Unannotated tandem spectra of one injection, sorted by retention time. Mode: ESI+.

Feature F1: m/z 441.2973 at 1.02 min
158.9592=7
184.1013=9
199.0566=7
259.0843=6
260.1233=7
273.1346=9
275.1098=7
289.1002=8
315.1604=8
371.1642=14
373.1424=7
373.1886=9
397.2956=9
399.2418=6
406.2394=7
411.2530=8
419.2343=6
422.3698=7
435.1738=9
438.2444=12
438.2974=10
438.5014=7
438.7726=9
439.2348=8
439.6693=6
439.7695=8
441.2947=100

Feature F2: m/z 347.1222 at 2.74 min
105.0706=3
108.0447=2
114.0536=3
147.0776=2
148.0374=2
155.0961=2
178.0472=26
185.1165=10
186.1124=3
188.1032=2
189.1058=3
190.0801=2
192.0617=5
195.1159=2
208.1062=5
215.1501=2
217.1240=2
234.0736=6
252.0780=2
271.1719=3
284.0855=3
287.2520=2
300.1543=3
301.0791=3
301.1497=3
303.1344=5
309.6974=2
311.1140=2
317.1352=2
327.2356=3
329.1091=10
331.1533=3
344.2465=6
345.1844=3
345.2303=3
347.1217=100

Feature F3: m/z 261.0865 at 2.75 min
100.9853=9
101.9275=9
103.0562=9
105.0740=9
107.0498=9
109.0636=9
122.0856=10
133.1013=10
139.1196=14
151.1141=11
161.8301=9
165.0334=9
180.0355=10
182.0498=24
184.1008=21
185.1151=100
185.9801=9
186.0697=10
186.0919=13
186.1180=15
191.0545=10
200.1647=18
202.0950=11
210.0429=9
213.0972=20
213.1358=9
213.1944=9
214.0306=9
216.1526=9
219.1037=17
227.0277=10
233.0831=9
241.1259=16
259.1136=9
259.1785=25
261.0891=13

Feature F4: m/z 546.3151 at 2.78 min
181.1239=10
186.0778=9
221.1111=13
227.1146=13
240.0974=9
251.1199=8
255.1123=8
279.0970=11
299.1246=7
315.2136=10
331.0867=9
332.3300=8
339.1677=9
344.8690=8
347.1346=9
352.2072=8
367.1940=9
375.2265=9
383.1153=8
385.1631=7
392.1313=11
458.2270=8
484.2769=9
502.2856=11
503.3020=13
508.9930=7
528.3510=8
530.2210=12
531.3242=8
543.2435=12
543.3170=11
544.1450=8
544.2552=16
544.2923=17
544.3293=13
546.3118=100

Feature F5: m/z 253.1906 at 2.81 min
105.0614=7
106.0739=6
109.0773=6
111.0819=5
112.0995=6
114.1230=5
124.0463=7
137.0706=5
138.0767=6
139.0841=5
144.1357=6
149.0683=6
150.0565=7
151.0431=6
151.0828=7
163.1127=6
177.0331=6
179.1606=6
183.1125=6
187.1435=5
194.0620=8
197.1666=6
202.0181=5
207.1092=6
207.1460=10
208.1537=8
215.0567=5
223.0568=6
225.1184=6
228.0303=6
231.1575=6
236.1620=8
250.8629=6
251.1145=5
251.1521=9
253.1918=100

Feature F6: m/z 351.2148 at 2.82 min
46.9840=1
94.0447=1
109.0898=1
122.0967=1
138.1026=1
138.1275=1
156.0610=1
164.0672=1
173.1372=1
176.0767=1
177.0926=1
194.0811=1
209.0949=1
213.1472=1
227.0366=1
241.1328=4
255.0920=1
257.1225=2
259.1538=1
264.1683=1
282.1455=1
294.1722=1
303.1334=4
304.1401=2
306.1072=1
315.1940=1
331.1906=1
334.6924=1
335.1536=1
336.8112=1
348.2394=2
349.1307=1
349.2001=5
349.2429=2
349.2569=2
351.2142=100

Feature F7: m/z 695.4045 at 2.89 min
251.0930=18
259.1514=10
281.1205=8
287.0645=8
325.1154=9
329.1129=12
330.1484=7
331.1542=9
347.1218=7
349.1757=11
351.2118=36
352.2162=19
353.2326=8
356.1184=17
361.1353=74
361.1898=8
362.1393=10
363.1398=9
363.1739=9
364.1858=9
365.1909=28
366.1730=9
366.1955=9
367.1799=100
368.1796=12
368.2110=12
369.1967=10
369.2252=13
371.1035=9
371.1607=12
389.1617=9
391.1472=7
675.2706=8
693.2571=15
693.4312=8
695.3959=43

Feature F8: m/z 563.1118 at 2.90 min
133.1035=6
149.1388=5
187.0564=5
194.0786=5
235.0762=6
239.1400=8
247.1132=5
258.1399=6
259.0873=5
264.0289=10
267.1483=6
273.1179=7
291.1158=7
316.1967=8
351.2153=20
367.1726=6
376.0787=7
377.0806=12
380.1254=5
380.2361=5
383.1509=8
393.0149=7
400.2191=6
408.7058=6
434.1247=43
435.1223=15
436.1184=6
520.1227=9
544.2332=7
544.2710=6
547.1854=6
560.1912=6
560.2921=11
561.1799=6
561.2999=9
563.1108=100

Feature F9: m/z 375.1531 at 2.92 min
105.0678=5
121.0624=5
142.0739=4
144.0815=4
145.1027=4
146.9859=5
161.0941=4
170.1008=6
175.1079=5
192.0596=6
195.1337=4
196.0362=4
197.1126=4
205.1081=4
205.1273=6
226.1139=4
243.1017=6
262.1047=4
268.2228=5
287.0644=4
288.1398=4
299.1449=4
329.1131=5
331.1332=4
347.1219=4
348.1901=4
359.1964=4
366.7419=4
367.1741=6
369.1928=5
373.1439=4
373.1565=6
373.2023=8
373.2460=8
373.2788=6
375.1522=100

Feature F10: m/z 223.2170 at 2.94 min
94.0718=3
96.9955=3
109.0877=3
110.9792=4
116.9877=3
128.9868=3
144.0330=3
144.1381=3
147.0076=3
147.9599=3
149.1388=3
152.1311=3
153.1383=18
154.0815=3
161.0636=3
162.9714=3
163.0179=5
163.0578=4
165.1244=3
166.0756=3
174.9710=3
175.0867=4
177.0729=4
177.1126=3
179.0567=3
179.1034=5
183.0549=3
184.0947=10
187.1572=3
189.0616=3
193.0973=5
194.1008=3
198.1114=3
221.1130=4
221.1555=3
223.2155=100

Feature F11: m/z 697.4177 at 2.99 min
137.0426=28
206.1241=12
245.1212=22
251.0935=29
277.1454=14
283.1615=13
284.1168=12
330.1122=18
333.1711=13
344.1278=13
351.1876=27
352.1886=13
353.2300=40
354.2334=13
361.1346=18
365.1942=36
366.2024=25
367.1787=33
367.2076=38
367.2871=15
369.1937=100
370.2035=30
375.1494=19
375.2131=27
387.1343=13
387.2029=14
390.1956=14
392.2065=18
395.1442=14
483.5458=15
487.1851=13
505.2417=12
529.2247=12
562.2460=15
567.1125=12
697.4160=55

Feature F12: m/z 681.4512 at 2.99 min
349.1969=4
350.1985=2
351.2130=29
352.2183=7
353.2294=100
354.2329=25
355.2387=3
375.1498=3

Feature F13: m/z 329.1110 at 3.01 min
91.0542=10
95.0471=7
137.1023=5
138.1000=6
143.0838=5
143.1172=5
145.0930=6
149.0974=10
159.1574=6
160.0802=6
167.0721=5
171.1015=8
181.0589=5
183.0791=5
189.1226=6
198.1197=6
198.1449=6
199.1491=5
222.0146=5
224.1429=6
226.1737=5
233.0981=5
249.1164=5
249.1648=5
273.1839=7
274.1906=5
275.1991=7
283.1604=5
285.1609=6
286.1330=6
291.1957=11
309.2057=7
310.1996=8
327.1574=8
327.2144=10
329.1115=100

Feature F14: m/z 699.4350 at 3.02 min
128.1517=8
165.1355=8
186.0598=10
213.1499=12
241.1878=9
251.0981=35
252.1019=11
253.0489=8
269.1040=15
295.2206=10
302.1089=8
313.0687=9
327.1510=11
329.1086=13
337.1600=10
351.1835=35
352.1830=13
353.2303=54
365.1884=17
367.1773=18
367.2031=21
369.1947=100
370.1971=37
372.1847=16
373.1941=11
374.2007=13
374.2833=9
375.2101=22
376.2171=14
387.2007=26
389.1573=11
391.1473=10
395.2318=9
443.2693=11
697.4136=9
699.4336=92

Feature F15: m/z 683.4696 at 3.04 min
114.1315=6
131.0839=5
150.0760=6
195.1415=6
234.0868=7
238.1665=6
249.1950=5
287.0590=6
299.1998=7
300.2105=7
329.1095=10
331.1808=6
335.2024=5
343.1870=5
349.1976=10
351.2151=49
352.2158=6
353.2289=100
354.2292=54
355.2329=7
356.2285=6
356.2677=5
357.1968=6
373.1995=7
374.2169=6
375.2130=30
376.1454=6
376.2124=8
377.2292=13
379.2444=5
439.2559=7
519.2184=6
533.1883=5
571.2053=7
681.3244=7
681.4056=7

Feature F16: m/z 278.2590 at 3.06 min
113.0561=5
122.0682=6
132.1089=6
135.1157=5
138.0019=5
138.1032=6
139.1199=14
140.1071=6
147.1187=5
154.1581=5
163.0837=5
164.0706=13
167.1070=7
181.1685=8
194.1598=5
195.1920=5
203.1035=6
208.1791=16
209.1151=6
216.1877=5
217.0811=5
223.0951=12
223.1995=6
226.0272=5
228.1055=6
231.1341=5
233.1195=5
235.0958=10
242.1421=6
251.7558=5
253.2653=11
254.2853=5
258.1220=6
260.1488=5
275.1465=5
278.2586=100

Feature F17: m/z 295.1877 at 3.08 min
105.0724=9
114.1422=9
126.0516=10
138.0112=9
139.1233=13
147.1196=10
149.0996=10
154.0469=9
154.1235=9
157.0479=10
157.1003=16
159.1148=17
160.1333=47
176.0442=10
181.0490=10
189.1638=18
194.0703=9
195.1281=10
200.1109=12
205.1313=9
213.1551=11
219.1770=10
239.1474=9
248.1719=9
267.2826=11
269.2874=16
275.2026=14
276.2042=14
277.2147=14
279.1835=12
292.2681=15
293.1715=42
293.2178=25
293.2429=30
293.2746=20
295.1876=100

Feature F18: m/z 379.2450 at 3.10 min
105.0687=5
109.0607=5
115.0583=3
125.0971=4
135.1166=3
160.9906=3
165.1228=5
180.0702=3
205.1359=3
235.1310=3
240.1949=3
257.1277=5
261.1215=4
268.1186=4
274.1202=4
285.2198=4
294.0891=3
299.1562=5
301.1482=5
303.1201=3
316.1224=3
329.1269=3
333.1940=3
334.1911=3
338.1166=4
345.1131=4
345.1981=5
359.0644=3
359.2219=8
360.2283=5
361.0130=3
363.1807=4
371.2263=4
377.2298=59
377.2885=5
379.2443=100

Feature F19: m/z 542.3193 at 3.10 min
108.0447=13
114.0933=9
183.0388=8
183.1438=8
221.1289=12
224.1252=8
233.1438=10
235.1019=8
241.0687=13
255.1143=8
257.1305=16
258.1166=8
263.0846=11
266.1668=8
271.1382=8
273.0587=8
295.1241=10
308.0919=9
322.1809=9
344.1888=11
381.1739=8
407.6645=8
428.1977=9
455.2200=14
480.4818=8
489.4893=10
498.4962=12
512.3617=8
514.2318=9
514.3052=11
519.4861=11
524.7022=8
525.2778=15
539.2372=9
540.2704=9
542.3184=100

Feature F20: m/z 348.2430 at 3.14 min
105.0693=52
126.0561=32
148.1134=32
158.1097=28
159.1217=29
163.0629=26
165.0599=29
166.0192=26
167.1134=33
170.0490=28
173.1056=62
176.1472=36
178.0887=30
179.0728=35
189.1310=27
200.1110=27
201.9933=29
235.1112=28
241.1244=29
253.1473=30
261.1400=53
263.1719=41
264.1672=26
270.1299=28
286.2358=31
293.2119=61
297.1842=33
305.2654=28
321.2314=37
322.2346=28
329.1766=28
332.1910=27
333.2002=26
346.1757=40
346.2595=73
348.2436=100

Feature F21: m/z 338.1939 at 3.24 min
119.0886=3
131.0939=2
133.0613=2
134.0743=2
160.0903=2
167.0307=2
169.0667=2
186.1491=3
193.0845=2
196.8472=2
198.1122=2
204.0833=2
232.1936=2
235.0989=3
256.1925=7
257.1927=3
259.2219=2
261.0811=3
262.1034=9
272.0796=2
277.0607=2
278.1720=32
279.0950=3
279.1780=3
281.0355=2
291.2021=3
294.2307=2
303.2375=3
319.2331=3
320.9247=2
323.2520=3
336.1802=3
336.1967=3
336.2222=3
336.2458=5
338.1934=100

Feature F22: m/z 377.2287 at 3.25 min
107.0828=9
125.0993=9
143.0929=9
147.9769=9
148.1149=9
161.0613=9
173.1016=9
179.1047=15
181.1071=9
187.1190=9
193.1205=9
207.1397=13
208.1234=10
213.1347=9
222.0592=11
223.1311=9
227.0947=9
234.1021=12
236.1376=11
238.1450=11
239.1073=11
247.1244=11
249.0442=10
249.0788=9
251.0490=13
260.1616=9
276.2052=9
333.2033=11
336.0630=10
343.1867=9
347.7282=12
351.2070=11
357.2099=12
375.1047=12
375.2124=32
377.2269=100

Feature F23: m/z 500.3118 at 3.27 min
97.0700=19
109.1002=17
143.0887=18
223.1215=28
239.1140=31
239.1532=23
240.1575=21
251.1481=17
252.1388=17
253.1324=17
253.1687=17
261.1375=17
265.1680=19
278.1303=18
280.1802=18
293.1856=20
295.1868=20
320.1834=25
321.1734=20
338.1879=40
352.2008=35
368.1993=18
369.1814=17
390.2540=25
408.2621=48
409.2665=25
418.2455=20
420.2651=44
426.2740=100
427.2800=19
428.2765=17
436.2581=52
437.2608=24
454.2693=40
498.2898=19
500.3057=28

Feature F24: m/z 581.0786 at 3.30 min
112.0384=12
136.0797=11
141.1289=12
158.1096=11
249.0756=12
256.1898=11
280.1320=11
285.1979=11
289.1491=12
338.1985=20
354.0323=12
373.1644=11
394.0508=26
394.1596=12
401.2442=11
412.1612=11
418.1242=25
419.1320=16
440.1197=11
452.0889=30
454.0903=24
481.0329=12
481.1198=11
509.5992=11
528.4790=15
529.2525=11
536.2774=23
537.2646=11
547.1164=16
557.1870=12
561.1015=15
563.1381=11
578.2614=35
579.2652=59
579.3265=16
581.0775=100

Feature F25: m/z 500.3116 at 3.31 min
240.1175=15
251.1533=21
252.1616=21
253.1292=14
253.1655=17
254.1234=14
265.1686=26
275.1482=18
279.1789=15
292.1794=17
293.1846=17
307.1830=16
311.1966=21
320.1749=21
321.1754=19
335.1833=13
338.1858=36
339.1870=15
340.2045=14
352.1996=62
353.2026=15
368.1897=22
376.2356=14
390.2519=24
391.2498=21
408.2615=38
420.2632=100
421.2683=29
426.2758=57
427.2788=15
436.2581=56
437.2527=16
454.2690=21
466.2605=13
497.2279=15
498.2941=27

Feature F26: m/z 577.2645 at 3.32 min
109.0690=9
119.0850=10
135.0471=10
145.1002=11
152.0721=9
166.0862=23
171.1067=9
191.0583=9
224.0327=10
231.0727=8
248.0887=23
250.1509=9
254.0440=11
254.1328=9
265.0346=9
275.2004=18
280.1085=9
288.0652=10
311.0997=9
349.2216=10
365.1502=10
369.1123=10
374.2307=16
379.2395=11
385.2098=9
394.1713=10
419.2379=9
436.1910=11
440.1697=10
452.0951=12
479.1920=9
485.2758=10
529.3393=10
531.2551=10
575.3016=15
577.2619=100

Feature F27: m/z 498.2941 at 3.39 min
101.9476=13
121.1004=24
135.1203=12
137.0753=13
181.0919=14
199.0936=20
201.1117=12
253.1568=15
263.1441=15
265.1602=14
288.0967=17
297.1924=12
300.1706=15
321.2029=14
331.1500=16
332.1599=22
342.1366=21
350.2174=12
355.1868=12
388.1610=15
409.2694=19
414.2449=17
424.2944=15
426.2711=25
427.2739=24
434.2826=15
436.2561=22
450.2653=12
451.2414=17
454.2718=25
466.2687=21
468.2705=14
495.2891=13
496.2867=13
496.3368=13
498.2920=100

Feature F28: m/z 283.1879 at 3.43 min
100.9994=5
105.0679=5
119.0874=6
133.1105=5
135.0278=5
135.1180=5
145.0979=5
147.0729=6
153.0334=6
159.1174=5
163.1062=5
164.9178=9
176.0812=5
180.1317=6
182.1057=5
189.1392=5
195.0309=6
197.1937=5
198.8938=5
202.1206=5
203.1042=5
203.1348=5
205.1304=14
217.1927=5
226.1949=5
237.1143=5
241.1213=5
247.1728=5
248.0466=5
248.0685=7
250.1669=6
265.1155=5
265.1799=7
281.1391=5
281.2278=6
283.1877=100

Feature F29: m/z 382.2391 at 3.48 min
137.1265=1
140.0811=1
142.0502=1
143.0867=1
148.0724=1
149.0780=1
176.1022=1
178.1072=1
201.9168=1
203.1177=1
204.1998=1
229.1858=1
237.1111=1
240.1394=1
241.1428=1
250.1478=1
260.0203=1
260.1964=2
261.2029=1
288.2299=1
303.1319=1
303.1581=2
305.1674=1
305.2295=1
312.6851=1
318.2395=14
319.2434=3
320.3223=1
337.1730=2
343.1821=1
349.2849=1
367.2125=1
379.2096=2
379.2464=9
380.2484=5
382.2393=100

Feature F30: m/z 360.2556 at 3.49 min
91.0655=7
98.0056=7
105.0370=10
109.1031=6
110.0585=6
122.0636=12
123.0803=7
133.0979=6
136.1238=8
137.0566=7
154.1210=7
159.1164=6
168.1363=6
189.1610=6
203.0666=6
209.1352=6
211.1121=7
214.0596=6
236.1994=26
264.2350=77
265.2334=41
266.1905=6
273.1408=6
281.1469=7
282.2378=10
283.1870=52
284.1906=15
300.2956=6
303.1616=6
306.1839=6
323.1962=8
328.2290=100
329.2305=11
330.2273=8
341.2007=8
360.2542=30

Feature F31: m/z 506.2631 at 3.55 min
135.0407=14
137.0411=14
159.0997=9
169.1210=10
182.0733=12
193.0817=10
195.0446=10
198.1029=10
208.1032=11
213.0824=9
223.1637=10
235.0866=11
263.1168=10
279.1299=25
292.1944=10
296.1849=15
319.2190=11
333.1699=15
333.2143=11
341.1682=10
342.2019=9
346.7268=10
349.1510=10
357.1886=10
359.2110=9
361.1642=10
392.1980=9
441.2394=11
448.2213=12
468.2874=14
474.2366=54
475.2329=24
475.3075=12
484.3688=9
489.2703=11
506.2629=100

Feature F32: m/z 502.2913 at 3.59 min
117.0738=23
148.9225=24
164.1115=25
215.1412=26
239.1226=24
248.0944=38
253.1249=28
257.1551=26
265.1189=25
269.1035=24
273.1944=30
277.1376=48
279.1282=27
281.1754=25
284.1803=24
298.1519=34
310.1842=24
342.1908=23
343.1671=24
344.1956=28
359.2207=33
365.1464=26
381.2552=31
390.1767=31
391.1852=27
437.2149=35
443.2399=24
448.2191=25
459.2114=28
474.2359=100
474.2967=61
475.2967=54
484.2795=48
488.2368=24
500.2817=29
502.2885=66

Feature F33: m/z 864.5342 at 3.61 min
157.0976=5
288.9408=4
320.1560=5
330.8295=4
343.0823=4
381.2603=48
382.2645=18
383.2644=7
385.2215=5
390.1916=7
391.1815=5
397.2356=4
401.2268=5
403.2433=8
448.1774=7
448.2203=5
449.2166=6
449.2520=4
474.2323=31
474.2859=7
475.2350=23
488.2482=6
489.2541=5
490.2631=6
505.2382=7
506.2625=100
507.2613=32
508.2748=7
510.2462=5
512.3041=9
550.2955=5
568.5397=5
575.1599=4
589.3702=4
826.2393=5
862.2028=6

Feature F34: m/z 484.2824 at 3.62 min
201.1021=13
228.1204=16
238.1079=11
253.1339=20
254.1320=18
277.2182=11
279.1534=12
293.1541=14
298.1523=13
314.1447=16
316.1628=29
328.1633=23
334.1792=11
350.1910=12
352.2109=11
367.1860=10
368.1987=100
369.1987=24
382.2138=32
390.2172=14
394.2085=16
395.2390=10
397.2646=13
398.2087=11
398.2656=10
403.1957=11
408.2264=16
448.2659=17
450.2776=26
451.2809=11
452.2738=16
456.2847=21
466.2685=17
481.2530=13
482.2559=17
484.2784=71

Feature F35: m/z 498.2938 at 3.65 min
107.0889=6
136.0867=6
141.1550=7
150.0687=8
154.0864=6
159.1022=7
202.0724=6
223.1281=7
239.0858=6
270.0513=7
333.1759=6
333.6556=7
341.2455=7
343.1979=9
350.1187=6
353.2277=8
359.2001=13
361.2040=7
362.2122=7
365.2303=7
368.2031=7
376.8536=6
385.1788=6
405.7980=6
409.2399=7
413.1883=8
426.2642=7
452.2862=11
455.2431=6
457.3115=6
466.2156=7
474.2889=9
495.2806=13
496.2278=8
496.2767=13
498.2925=100

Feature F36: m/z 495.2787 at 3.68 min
116.0768=22
118.9484=21
149.0830=20
156.9756=23
164.0734=27
170.0801=25
193.1012=22
199.0594=25
200.0490=25
227.1087=25
229.0716=21
233.1199=21
272.0961=20
276.1722=21
290.1603=20
293.1752=20
298.2060=21
304.1675=26
328.1564=23
332.2286=23
342.1616=20
343.1969=23
345.6865=25
355.1418=27
362.2013=27
371.1382=20
383.1972=20
416.8049=26
423.1635=20
434.2774=23
447.2130=24
452.2313=24
452.2737=33
475.2951=22
476.2246=21
495.2754=100

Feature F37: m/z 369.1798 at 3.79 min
107.0858=4
121.0671=3
137.0939=4
140.9186=4
153.0875=4
154.0296=4
191.1068=5
219.0974=4
221.1103=9
222.1259=9
233.9925=3
235.1416=4
236.1040=4
250.0755=4
251.1291=5
251.1720=3
263.1596=4
275.1985=4
286.3184=4
291.2023=3
291.2733=4
293.2108=4
315.0653=5
316.6570=4
331.1909=6
333.2043=70
333.2520=4
334.2050=10
336.2160=5
342.1653=4
346.1602=4
353.1642=3
367.1672=5
367.2394=5
367.2815=31
369.1791=100

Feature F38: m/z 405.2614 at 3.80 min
119.0873=9
127.0793=8
137.0357=8
143.0816=7
167.0697=8
179.0914=8
181.1615=11
183.0684=10
205.1537=8
214.2549=8
216.1263=8
219.1446=8
225.1066=8
227.0937=11
231.0336=8
239.0981=8
247.1227=10
280.1321=9
285.1342=8
285.3325=9
300.1134=8
304.1015=15
349.1252=10
369.1891=10
372.2381=16
374.2234=8
375.2135=10
378.3233=8
389.1655=8
396.7046=11
402.2315=9
402.2678=8
403.1758=10
403.2390=13
403.2551=8
405.2612=100

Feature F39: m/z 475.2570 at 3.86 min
72.0224=12
121.0632=13
136.0635=13
137.0454=19
151.0774=10
180.1022=12
189.1008=12
197.0511=11
197.1210=11
219.1020=10
226.9617=11
239.1597=12
291.1985=12
293.2057=11
299.0485=12
303.2344=11
317.1317=12
318.1603=11
326.2699=10
327.6770=11
341.1830=25
343.1984=17
395.2115=12
400.2245=11
401.7149=12
430.2594=10
435.1819=10
439.2101=11
451.1441=12
456.2453=12
468.2634=12
472.4085=30
473.1982=27
473.2803=18
473.3227=27
475.2558=100

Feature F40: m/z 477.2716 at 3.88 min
45.9057=3
109.0681=3
161.0765=4
174.1375=3
181.0918=4
195.0336=3
205.0807=5
209.0202=3
213.9753=3
229.1889=3
277.8217=3
317.2345=3
321.2445=5
322.1559=3
339.2337=3
343.1922=3
356.1363=3
358.2390=3
369.2158=3
374.1656=3
378.1414=4
384.7220=3
393.9030=3
397.2518=3
400.2133=3
414.1830=3
415.1000=3
416.6504=3
428.2059=3
431.2425=3
451.2596=3
474.1129=3
475.1375=3
475.2562=45
475.3516=3
477.2716=100

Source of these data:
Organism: Cyanobacteria
Instrument: maXis
Preparation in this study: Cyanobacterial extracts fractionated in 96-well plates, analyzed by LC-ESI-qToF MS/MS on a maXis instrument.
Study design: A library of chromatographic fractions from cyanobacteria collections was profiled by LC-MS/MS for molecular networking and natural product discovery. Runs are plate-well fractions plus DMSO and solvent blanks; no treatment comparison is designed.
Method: LC-ESI-qToF MS/MS, maXis
Study: Cyanobacteria
Repository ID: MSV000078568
